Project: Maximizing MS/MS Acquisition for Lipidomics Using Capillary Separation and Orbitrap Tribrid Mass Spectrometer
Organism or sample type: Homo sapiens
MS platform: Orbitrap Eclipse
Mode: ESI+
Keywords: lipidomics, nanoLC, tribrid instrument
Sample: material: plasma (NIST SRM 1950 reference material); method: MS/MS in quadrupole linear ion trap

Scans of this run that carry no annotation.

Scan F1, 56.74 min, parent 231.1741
**Abundant [50-100%]** 56.9441 / 69.0301 / 81.0870 / 94.9990 / 109.0841 / 133.0601 / 147.0291 / 175.0250
**Less abundant [15-50%]** 55.0090 / 69.8881 / 82.9250 / 86.0271 / 91.0361 / 93.0170 / 97.9560 / 104.9981 / 108.1310 / 117.1310 / 117.8400 / 121.0230 / 135.1010 / 136.9150 / 142.9260 / 144.9040 / 148.1920 / 154.9060 / 157.0400 / 160.8790 / 171.0250 / 173.0671 / 184.9070 / 186.1710 / 189.1910 / 200.9150 / 203.8701 / 213.1431

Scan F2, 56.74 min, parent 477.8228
**Abundant [50-100%]** 225.1271 / 226.8471 / 238.9851 / 298.1441 / 299.1060 / 300.0310 / 372.1441
**Less abundant [15-50%]** 90.9540 / 148.9441 / 149.9231 / 151.0550 / 164.1640 / 167.1080 / 168.0341 / 169.0441 / 210.1970 / 221.9061 / 222.9790 / 223.9310 / 225.8390 / 227.9510 / 239.9910 / 280.9080 / 292.9480 / 295.0560 / 295.7910 / 297.3330 / 301.1360 / 301.9840 / 370.8160 / 371.2350 / 375.8220 / 384.8450 / 386.7650 / 392.0871 / 405.2740

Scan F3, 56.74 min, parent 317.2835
**Abundant [50-100%]** 70.9770 / 86.0430 / 95.1300 / 109.0410 / 110.9931 / 123.1281 / 135.0970 / 148.9720 / 163.1660 / 173.0400 / 227.0771 / 243.2970 / 299.1610
**Less abundant [15-50%]** 54.9660 / 56.9470 / 72.0570 / 83.8871 / 105.0061 / 117.0620 / 145.1380 / 147.0421 / 150.9850 / 153.0311 / 159.1040 / 169.0311 / 187.0860 / 191.1011 / 199.0250 / 203.0611 / 239.2891 / 242.9370 / 247.0051 / 256.9641 / 271.2460 / 274.9930 / 299.9960

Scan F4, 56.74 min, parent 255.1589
**Abundant [50-100%]** 56.9910
**Less abundant [15-50%]** 54.9460 / 69.0311 / 70.9810 / 80.9810 / 83.0180 / 85.0590 / 95.0910 / 97.0680 / 99.0540 / 109.0441 / 111.1231 / 120.9550 / 123.1480 / 125.1181 / 135.0110 / 219.0801
**Low abundance [0-15%]** 93.0510 / 113.9360 / 115.0790 / 141.9551 / 143.0461 / 149.1160 / 153.0460 / 157.0360 / 159.1180 / 161.1070 / 178.9360 / 195.1010 / 198.7630 / 200.9871 / 209.1560 / 210.1571 / 213.0700 / 227.1370 / 230.8820

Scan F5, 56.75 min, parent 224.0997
**Abundant [50-100%]** 77.9730 / 117.9680 / 140.0510 / 149.9000
**Less abundant [15-50%]** 73.0130 / 93.9500 / 121.8811 / 148.9630
**Low abundance [0-15%]** 68.9480 / 75.0470 / 75.9650 / 81.9991 / 83.9920 / 87.0440 / 90.9881 / 91.9980 / 93.0420 / 95.0021 / 95.9561 / 105.0610 / 107.1150 / 108.9830 / 136.0211 / 142.0211 / 145.8710 / 152.8530 / 157.8670 / 163.9680 / 167.9571 / 169.8610 / 178.0490 / 180.1510 / 195.0430 / 195.7720 / 196.2200 / 209.8860

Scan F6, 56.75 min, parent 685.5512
**Abundant [50-100%]** 358.8021 / 359.1330 / 359.9880 / 430.2940 / 570.5621
**Less abundant [15-50%]** 73.0000 / 91.0000 / 149.0591 / 166.9870 / 220.9870 / 226.0080 / 239.8311 / 284.0480 / 285.0660 / 299.0690 / 354.8240 / 355.2490 / 356.0100 / 419.7740 / 428.6660 / 429.0180 / 429.9141 / 485.4791 / 570.8970
**Low abundance [0-15%]** 123.0000 / 183.9770 / 202.2200 / 217.0700 / 238.9360 / 285.8710 / 298.6910 / 307.7501 / 340.9360 / 379.6831 / 429.3370 / 562.0730

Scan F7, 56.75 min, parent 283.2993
**Abundant [50-100%]** 142.0870 / 143.0141
**Less abundant [15-50%]** 54.8930 / 57.0190 / 71.0580 / 88.0720
**Low abundance [0-15%]** 58.0430 / 59.9080 / 68.9550 / 70.0400 / 73.0030 / 74.0020 / 81.0481 / 83.0441 / 85.0040 / 97.0630 / 98.1350 / 99.0720 / 127.1721 / 135.1160 / 153.1130 / 154.1350 / 159.0230 / 178.1930 / 182.0831 / 196.1131 / 212.0301 / 221.2330 / 238.1870 / 240.1030 / 249.1130 / 252.0860 / 265.8660 / 266.2480 / 269.7430 / 270.0780

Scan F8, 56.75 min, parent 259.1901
**Abundant [50-100%]** 101.0740 / 111.0480 / 122.9921 / 216.9011
**Less abundant [15-50%]** 55.0020 / 56.9210 / 57.9260 / 58.9461 / 81.0000 / 82.9890 / 95.1150 / 99.0121 / 105.0040 / 121.0600 / 128.9901 / 143.9700 / 145.1071 / 146.8660 / 156.9730 / 160.9231 / 171.1151 / 175.1340 / 184.9741 / 199.0791 / 200.9801 / 203.1640 / 214.8990 / 241.0690
**Low abundance [0-15%]** 66.9790 / 93.0791 / 159.1800 / 170.0360 / 195.0620 / 212.9840 / 231.0040 / 243.8811

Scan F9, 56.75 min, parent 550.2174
**Abundant [50-100%]** 221.0750 / 222.0970 / 223.1681 / 239.0110 / 240.1260 / 240.9840 / 372.0960 / 384.6951 / 426.8210
**Less abundant [15-50%]** 72.9921 / 149.0411 / 167.0090 / 168.9651 / 222.7670 / 224.1460 / 225.0571 / 225.9650 / 227.0610 / 228.1920 / 242.0450 / 295.0380 / 295.9931 / 297.1591 / 298.1461 / 299.9690 / 300.9940 / 302.0331 / 357.9680 / 370.2550 / 371.0351 / 385.1620 / 469.0911 / 510.8960
**Low abundance [0-15%]** 299.1021 / 396.2381 / 468.6820

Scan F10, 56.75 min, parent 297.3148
**Abundant [50-100%]** 227.0350
**Less abundant [15-50%]** 54.9940 / 57.0161 / 69.0470 / 72.9861 / 91.0450 / 225.0430 / 226.1130 / 228.9640 / 281.0611 / 283.0770
**Low abundance [0-15%]** 58.8881 / 70.9650 / 74.0270 / 74.9580 / 80.9390 / 83.0570 / 93.0400 / 95.0640 / 97.0651 / 100.9490 / 109.0610 / 111.0620 / 119.0080 / 121.0201 / 123.0500 / 127.1280 / 135.0740 / 155.8920 / 176.9930 / 208.9440 / 210.9401 / 223.0291 / 231.0580 / 251.1431 / 279.0740

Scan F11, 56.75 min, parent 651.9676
**Abundant [50-100%]** 355.7281 / 426.0720 / 467.8231 / 509.8660 / 551.8200 / 552.2160
**Less abundant [15-50%]** 90.9540 / 216.9410 / 245.9500 / 247.1240 / 289.1370 / 374.3950 / 397.9390 / 398.7371 / 399.0750 / 410.9980 / 411.8900 / 433.1730 / 436.1320 / 457.8451 / 468.8540 / 479.6790 / 482.8311 / 510.2020 / 513.5940 / 524.9530 / 541.5330 / 554.9920 / 560.5040 / 573.1430 / 624.9170
**Low abundance [0-15%]** 196.1430 / 437.4040 / 479.0310 / 569.7110 / 584.4230

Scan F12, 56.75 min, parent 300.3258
**Abundant [50-100%]** 57.0010 / 282.0340
**Less abundant [15-50%]** 69.0160 / 71.0360 / 83.0400 / 88.9781 / 97.0290 / 247.2181
**Low abundance [0-15%]** 54.9140 / 57.9731 / 81.0460 / 83.9260 / 86.0821 / 95.0191 / 110.9840 / 114.9880 / 123.0810 / 128.8880 / 143.1220 / 144.8871 / 148.1161 / 153.0681 / 161.1881 / 162.0110 / 164.8390 / 177.1431 / 200.0011 / 202.1150 / 204.1780 / 217.9521 / 239.9820 / 241.2141 / 253.8710 / 254.1870 / 267.8141 / 283.8280

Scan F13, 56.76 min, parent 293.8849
**Abundant [50-100%]** 225.0011
**Less abundant [15-50%]** 72.9800 / 91.0810 / 227.0441
**Low abundance [0-15%]** 56.9670 / 209.0401 / 229.0061

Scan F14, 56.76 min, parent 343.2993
**Abundant [50-100%]** 104.9990 / 162.9980
**Less abundant [15-50%]** 57.0150 / 72.9700 / 90.9510
**Low abundance [0-15%]** 69.0611 / 73.9190 / 81.1011 / 83.0830 / 85.0061 / 86.1151 / 93.0540 / 99.9780 / 101.0300 / 108.9930 / 109.9810 / 115.1411 / 119.0750 / 123.0581 / 124.9000 / 134.9980 / 144.8960 / 172.9670 / 177.2090 / 205.0160 / 215.1240 / 227.0011 / 240.2250 / 242.8460 / 250.9070 / 255.0820 / 287.1390 / 311.0960 / 325.1610 / 326.6950 / 327.1470

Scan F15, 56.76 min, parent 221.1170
**Abundant [50-100%]** 73.0571 / 73.9960 / 91.0500 / 92.0250
**Low abundance [0-15%]** 42.9530 / 57.0441 / 57.9800 / 59.0391 / 69.0761 / 71.0370 / 75.0260 / 77.0130 / 81.0260 / 86.1061 / 86.9761 / 87.9641 / 95.0571 / 95.9130 / 99.0870 / 106.0510 / 110.1460 / 115.9720 / 131.8580 / 134.0100 / 137.1481 / 138.0590 / 139.9630 / 151.1240 / 152.8820 / 160.9400 / 161.9940 / 164.1291 / 166.0650 / 180.0360 / 194.0470 / 208.0090

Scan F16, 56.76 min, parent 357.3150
**Abundant [50-100%]** 73.0050 / 91.0210 / 286.9990
**Less abundant [15-50%]** 57.0090 / 93.0450 / 99.0680 / 114.9650 / 283.3191 / 285.0810 / 285.9640
**Low abundance [0-15%]** 57.9681 / 68.9480 / 71.0550 / 74.0100 / 75.0610 / 83.0470 / 91.9080 / 95.1181 / 97.0600 / 109.1240 / 121.0070 / 135.1601 / 144.8871 / 151.0670 / 158.9280 / 165.0820 / 178.0451 / 189.1100 / 234.9160 / 259.0490 / 270.7250 / 271.0881 / 301.0331 / 325.1911 / 339.0260 / 339.3880

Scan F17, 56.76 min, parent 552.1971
**Abundant [50-100%]** 221.1371 / 239.0840
**Less abundant [15-50%]** 149.0340 / 167.0300 / 222.0780 / 223.1590 / 225.0741 / 226.9940 / 240.0570 / 240.9931 / 295.0170 / 297.0490 / 299.0800 / 301.0830 / 371.1610
**Low abundance [0-15%]** 73.0380 / 91.0311 / 149.9481 / 151.0140 / 167.9741 / 168.9141 / 225.8870 / 226.2280 / 284.9750 / 296.0951 / 300.0410 / 312.9861 / 313.9830 / 315.1300 / 355.0130 / 357.0001 / 360.8051 / 368.8720 / 369.3250 / 370.1340 / 383.7020

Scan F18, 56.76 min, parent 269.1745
**Abundant [50-100%]** 99.0610
**Less abundant [15-50%]** 54.9610 / 57.0261
**Low abundance [0-15%]** 69.0190 / 71.0580 / 81.0171 / 83.0960 / 85.0710 / 93.0580 / 95.0810 / 97.1340 / 107.1191 / 109.0310 / 111.0571 / 113.0590 / 119.0840 / 121.0790 / 122.8580 / 124.9860 / 135.0891 / 137.0110 / 139.0071 / 150.9641 / 152.9690 / 170.1340 / 185.0160 / 194.9720 / 196.9620 / 197.9980 / 207.9480 / 209.1510 / 213.0090 / 223.0371 / 232.9271 / 251.1060 / 252.2241

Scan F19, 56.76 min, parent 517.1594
**Abundant [50-100%]** 220.9770 / 225.0730 / 239.0650
**Less abundant [15-50%]** 91.0310
**Low abundance [0-15%]** 73.0461 / 133.0601 / 148.9160 / 166.9200 / 177.0950 / 181.0990 / 216.0831 / 222.8921 / 227.1080 / 229.1901 / 239.9471 / 247.2391 / 268.9631 / 276.0951 / 285.0310 / 285.8150 / 294.8820 / 295.3330 / 307.2731 / 312.9800 / 327.1980 / 351.2901 / 356.1410 / 358.0040 / 358.8600 / 382.2730 / 389.3230 / 408.3711 / 441.2440 / 445.3850 / 456.8841 / 499.1640

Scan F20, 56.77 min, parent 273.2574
**Abundant [50-100%]** 255.1800
**Less abundant [15-50%]** 56.9481 / 69.0391 / 71.0600 / 85.0681 / 95.0841 / 97.0320 / 104.9721 / 118.9901 / 120.9990 / 137.1110 / 147.0491 / 149.0720 / 171.0631 / 175.1710 / 177.1661 / 186.8720 / 197.0200 / 199.0211 / 215.0330 / 230.9970
**Low abundance [0-15%]** 72.0261 / 89.8971 / 101.1101 / 134.8980 / 144.9420 / 159.0321 / 161.0390 / 163.1351 / 165.0260 / 167.1701 / 185.8831 / 189.2341 / 217.0541 / 227.0140 / 229.0580

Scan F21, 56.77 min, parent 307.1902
**Abundant [50-100%]** 120.9760
**Less abundant [15-50%]** 55.0501 / 56.9490 / 58.9221 / 81.0900 / 95.0670 / 99.0900 / 101.0560 / 109.0740 / 134.9830 / 145.0921 / 148.9750 / 163.0130 / 177.0250 / 191.0161 / 204.9800 / 212.9871 / 219.1570 / 289.1230
**Low abundance [0-15%]** 83.0390 / 87.0380 / 90.9920 / 97.0971 / 131.0930 / 132.9750 / 137.0080 / 146.9401 / 165.0370 / 178.9990 / 200.1571 / 201.0191 / 209.1260 / 218.1441 / 235.0501 / 243.2231 / 271.1140

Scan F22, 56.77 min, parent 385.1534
**Abundant [50-100%]** 225.0141 / 226.9980 / 241.0020
**Less abundant [15-50%]** 72.9890 / 91.0930 / 148.9570 / 161.9110 / 167.0390 / 173.9821 / 218.0980 / 221.0560 / 222.0590 / 223.0151 / 226.0340 / 228.9821 / 239.0730 / 246.0970 / 264.0060 / 297.2411 / 299.0930
**Low abundance [0-15%]** 150.9850 / 168.1000 / 168.9850 / 171.9000 / 189.9650 / 219.0950 / 228.0540 / 239.8191 / 240.1810 / 245.0110 / 281.0070 / 282.9720 / 298.1511 / 299.9440 / 300.8290 / 301.1360

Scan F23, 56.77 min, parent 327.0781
**Abundant [50-100%]** 221.1841 / 239.0681
**Less abundant [15-50%]** 98.9730 / 225.0090
**Low abundance [0-15%]** 57.0290 / 69.9150 / 71.0360 / 72.0741 / 90.9821 / 95.0850 / 110.8600 / 125.0101 / 148.8301 / 153.1281 / 153.9231 / 163.8970 / 168.9740 / 175.0151 / 176.0350 / 206.9281 / 215.0821 / 215.8390 / 221.8991 / 227.0141 / 230.0251 / 232.8191 / 233.8090 / 234.1460 / 242.8901 / 243.7430 / 245.2141 / 250.7910 / 252.2280 / 286.0800 / 301.9050 / 311.3430

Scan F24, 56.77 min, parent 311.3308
**Abundant [50-100%]** 221.0730 / 239.0230
**Less abundant [15-50%]** 225.0511
**Low abundance [0-15%]** 55.0100 / 56.9421 / 58.9360 / 69.0260 / 71.0421 / 72.9901 / 85.1170 / 91.0510 / 97.0460 / 100.9951 / 111.1330 / 135.0480 / 149.0390 / 227.0650 / 237.9881

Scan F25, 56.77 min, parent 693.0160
**Abundant [50-100%]** 508.7941 / 550.9650 / 633.1120
**Less abundant [15-50%]** 355.7930 / 382.8421 / 393.3411 / 399.0570 / 406.4231 / 424.6940 / 425.0750 / 443.2261 / 466.7471 / 467.7110 / 477.5210 / 534.7310 / 555.7250 / 657.5001
**Low abundance [0-15%]** 88.9921 / 120.8640 / 133.9260 / 213.0941 / 356.2400 / 369.8110 / 372.9550 / 383.2390 / 383.7980 / 431.0831 / 437.3940 / 438.7280 / 439.7200 / 537.9641 / 544.3130 / 546.2110 / 596.7380 / 601.0570 / 675.3591

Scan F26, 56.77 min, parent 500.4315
**Abundant [50-100%]** 74.1020
**Less abundant [15-50%]** 203.0391
**Low abundance [0-15%]** 55.9450 / 70.9041 / 87.9440 / 94.9410 / 102.0720 / 133.0120 / 175.0201 / 185.0941 / 186.9880 / 191.0390 / 198.8241 / 208.0060 / 210.0530 / 213.0631 / 227.2490 / 241.0490 / 246.1790 / 258.0810 / 284.7070 / 285.2080 / 324.3500 / 324.8541 / 325.1930 / 329.3670 / 335.7650 / 343.4150 / 345.1541 / 377.1420 / 396.2941 / 398.2420 / 404.7431 / 413.1990 / 416.4341 / 458.1511

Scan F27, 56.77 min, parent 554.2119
**Abundant [50-100%]** 223.0961 / 227.0780 / 238.9611 / 241.0390 / 355.0580
**Less abundant [15-50%]** 148.9641 / 221.0350 / 221.7851 / 225.0250 / 242.9440 / 296.9970 / 298.8981 / 301.0750 / 357.9091 / 371.1170 / 372.7870 / 373.2450 / 384.9341 / 386.0490 / 427.7320 / 469.8550 / 511.8690
**Low abundance [0-15%]** 99.0311 / 172.8070 / 222.2480 / 227.9490 / 239.9350 / 284.8410 / 298.2060 / 299.3560 / 303.2020 / 359.0300 / 372.2450 / 454.4750 / 491.2831 / 536.4260

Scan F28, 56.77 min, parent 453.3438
**Abundant [50-100%]** 435.2610
**Less abundant [15-50%]** 69.9681 / 209.1160 / 209.9890 / 226.0771 / 293.3220 / 336.2200 / 349.0131 / 369.0740 / 417.3060
**Low abundance [0-15%]** 71.0020 / 109.0680 / 110.1400 / 115.0050 / 128.8371 / 136.0151 / 213.0560 / 220.8540 / 270.8500 / 277.1470 / 279.0561 / 306.0391 / 331.9071 / 345.8570 / 350.0010 / 351.4120 / 353.2300 / 409.8191 / 413.6991 / 414.8100 / 424.8351 / 430.7370 / 435.6891 / 436.4100 / 436.7330 / 444.8890

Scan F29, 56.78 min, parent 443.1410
**Abundant [50-100%]** 203.1411
**Less abundant [15-50%]** 185.0891
**Low abundance [0-15%]** 57.0060 / 71.0120 / 81.0700 / 97.1040 / 111.0620 / 121.1060 / 139.0641 / 149.0950 / 157.0540 / 167.1410 / 205.1360 / 221.0860 / 222.1820 / 239.1960 / 240.0830 / 315.2910

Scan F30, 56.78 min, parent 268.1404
**Abundant [50-100%]** 211.1040
**Less abundant [15-50%]** 56.9860 / 58.9440 / 109.0740 / 196.8571 / 222.9420
**Low abundance [0-15%]** 66.9690 / 71.0681 / 73.0021 / 82.0370 / 85.1170 / 86.0791 / 96.0531 / 96.9951 / 97.9810 / 110.0021 / 121.1230 / 122.0591 / 135.1771 / 138.1090 / 141.9140 / 153.0920 / 163.0520 / 165.0170 / 178.9100 / 179.9890 / 184.0790 / 186.0490 / 195.1741 / 197.9331 / 205.2190 / 208.9390 / 210.1870 / 222.2670 / 226.1390 / 228.8670

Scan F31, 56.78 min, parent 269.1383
**Abundant [50-100%]** 56.9701 / 70.9920 / 98.9950 / 158.1440 / 197.8611 / 207.8260 / 228.0431
**Less abundant [15-50%]** 57.9130 / 68.8910 / 69.9800 / 83.0060 / 84.9691 / 89.0491 / 97.0930 / 110.9760 / 118.9741 / 135.1230 / 153.8921 / 170.0890 / 171.0820 / 200.1741 / 208.7591 / 210.1491 / 214.1320 / 242.0420
**Low abundance [0-15%]** 67.0670 / 121.0350 / 124.1161 / 127.1001 / 143.1030 / 146.9380 / 168.0520 / 218.1970 / 226.8530 / 246.8200 / 253.0880

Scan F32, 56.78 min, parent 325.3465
**Abundant [50-100%]** 56.9850
**Less abundant [15-50%]** 69.0051 / 71.0310 / 83.0560 / 85.0330 / 97.0790 / 111.0140
**Low abundance [0-15%]** 55.0180 / 58.9370 / 67.0510 / 86.9441 / 95.0270 / 107.1241 / 109.1061 / 113.1360 / 123.0370 / 136.9860 / 144.8491 / 149.1410 / 182.1410 / 192.0981 / 200.9501 / 209.0781 / 211.0140 / 219.0101 / 224.9770 / 255.0331 / 262.1430 / 266.9400 / 269.2721 / 272.9610 / 284.1060 / 289.3101 / 292.8630 / 296.9500 / 307.1970

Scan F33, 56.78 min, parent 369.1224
**Abundant [50-100%]** 91.0831 / 128.9821 / 147.0930 / 286.0251
**Less abundant [15-50%]** 72.9870 / 92.0720 / 129.9751 / 148.0630 / 166.9091 / 284.9691 / 302.0891 / 304.1451 / 355.9980
**Low abundance [0-15%]** 71.0130 / 72.0600 / 74.0090 / 84.0460 / 92.9620 / 101.9780 / 111.1380 / 112.0041 / 148.9910 / 150.0270 / 150.9641 / 167.9350 / 168.9700 / 170.0080 / 268.9971 / 269.9460 / 282.9840 / 284.0491 / 286.8451 / 299.8751 / 300.2841 / 301.0551 / 302.9240

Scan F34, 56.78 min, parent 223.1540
**Abundant [50-100%]** 148.9630
**Less abundant [15-50%]** 91.0510
**Low abundance [0-15%]** 42.9351 / 44.9090 / 54.9400 / 56.9891 / 58.9740 / 68.9301 / 73.0040 / 74.0561 / 74.9861 / 81.0821 / 83.0360 / 92.0150 / 93.0291 / 95.1230 / 97.0791 / 99.0180 / 105.0040 / 106.9850 / 109.0810 / 117.0051 / 118.9841 / 121.0140 / 123.1421 / 133.0520 / 137.0550 / 151.1530 / 152.9160 / 163.0680 / 167.1280 / 177.0280 / 181.1141 / 196.8940 / 208.8750 / 209.1790

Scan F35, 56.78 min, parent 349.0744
**Abundant [50-100%]** 147.0650 / 229.0100
**Less abundant [15-50%]** 57.0310 / 148.9320
**Low abundance [0-15%]** 67.0251 / 69.0140 / 71.0220 / 99.0831 / 121.0021 / 135.0970 / 176.8191 / 193.2150 / 199.2070 / 199.8800 / 203.0720 / 204.7780 / 213.1020 / 216.9150 / 217.8720 / 245.0940 / 248.8710 / 249.9521 / 253.1120 / 255.0400 / 261.0300 / 267.1641 / 270.8530 / 272.8140 / 273.2180 / 285.9440 / 289.1351 / 291.0210 / 307.0040 / 313.3570 / 318.9930 / 331.2140

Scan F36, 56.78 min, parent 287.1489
**Abundant [50-100%]** 69.0851 / 98.9970 / 110.9860 / 161.9590 / 217.9411
**Less abundant [15-50%]** 55.0111 / 70.9810 / 95.0831 / 119.1060 / 124.9390 / 129.0480 / 143.0250 / 145.0171 / 147.0191 / 149.1151 / 158.9140 / 161.0860 / 162.9521 / 171.0230 / 172.1010 / 189.8661 / 213.2660 / 215.8790 / 217.1851 / 227.0180 / 269.1200 / 270.9661
**Low abundance [0-15%]** 97.1040 / 113.0541 / 133.8571 / 173.8680 / 199.0450 / 201.0400 / 212.8720 / 220.0091 / 236.0020

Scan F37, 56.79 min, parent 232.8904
**Abundant [50-100%]** 57.0251 / 84.9080 / 145.0990 / 162.9560 / 176.8770 / 215.1820 / 218.9540
**Less abundant [15-50%]** 58.9380 / 69.0051 / 95.0190 / 102.9350 / 105.0591 / 106.9730 / 109.0970 / 117.1390 / 120.9860 / 123.0020 / 131.0731 / 135.0210 / 137.1261 / 144.1801 / 154.9620 / 159.0280 / 160.8070 / 161.2100 / 168.0130 / 171.2181 / 172.9860 / 173.9940 / 187.0480 / 190.8730 / 195.0960 / 203.0290 / 204.9270 / 216.8150 / 217.1370

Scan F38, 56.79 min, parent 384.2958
**Abundant [50-100%]** 57.0200 / 58.9841
**Less abundant [15-50%]** 182.1360 / 216.2700 / 334.3920 / 334.9510 / 338.1600 / 357.2561 / 366.1880 / 367.2920
**Low abundance [0-15%]** 66.9681 / 71.0020 / 89.0061 / 98.9200 / 113.0161 / 117.1170 / 123.0991 / 128.8640 / 138.1850 / 157.0930 / 175.0380 / 179.7950 / 193.0980 / 197.9470 / 202.1170 / 211.7810 / 219.0130 / 228.9400 / 240.0911 / 245.2891 / 246.2961 / 275.8610 / 284.1131 / 326.7180 / 328.0251 / 348.2861

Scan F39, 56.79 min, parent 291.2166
**Abundant [50-100%]** 56.9460 / 120.9161
**Less abundant [15-50%]** 69.0000 / 71.0560 / 83.1110 / 85.0560 / 89.0491 / 95.0960 / 96.9310 / 99.0740 / 105.0231 / 107.0870 / 135.0960 / 149.0111 / 163.1230 / 179.0061 / 196.9170 / 199.0511 / 212.9850 / 217.1470 / 230.8470 / 231.1970 / 245.2210 / 263.1601 / 273.2021
**Low abundance [0-15%]** 101.0330 / 123.0240 / 136.9761 / 157.1190 / 161.1801 / 164.9550 / 184.9940 / 187.0400 / 203.0431 / 219.1810 / 256.2740

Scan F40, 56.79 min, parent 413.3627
**Abundant [50-100%]** 56.9580 / 71.0590 / 110.9220 / 129.0430
**Less abundant [15-50%]** 125.0520 / 162.9420 / 189.1521 / 202.1290 / 300.9460 / 313.2331 / 327.7610 / 385.1060 / 395.2080
**Low abundance [0-15%]** 85.9210 / 95.0971 / 100.1091 / 100.9950 / 109.0951 / 115.1180 / 123.0580 / 135.8361 / 173.0421 / 184.8950 / 203.1550 / 225.2271 / 228.1671 / 229.1670 / 230.9750 / 255.1070 / 271.7350 / 302.2890 / 326.2290 / 331.1080 / 351.2960 / 366.0140 / 371.1010
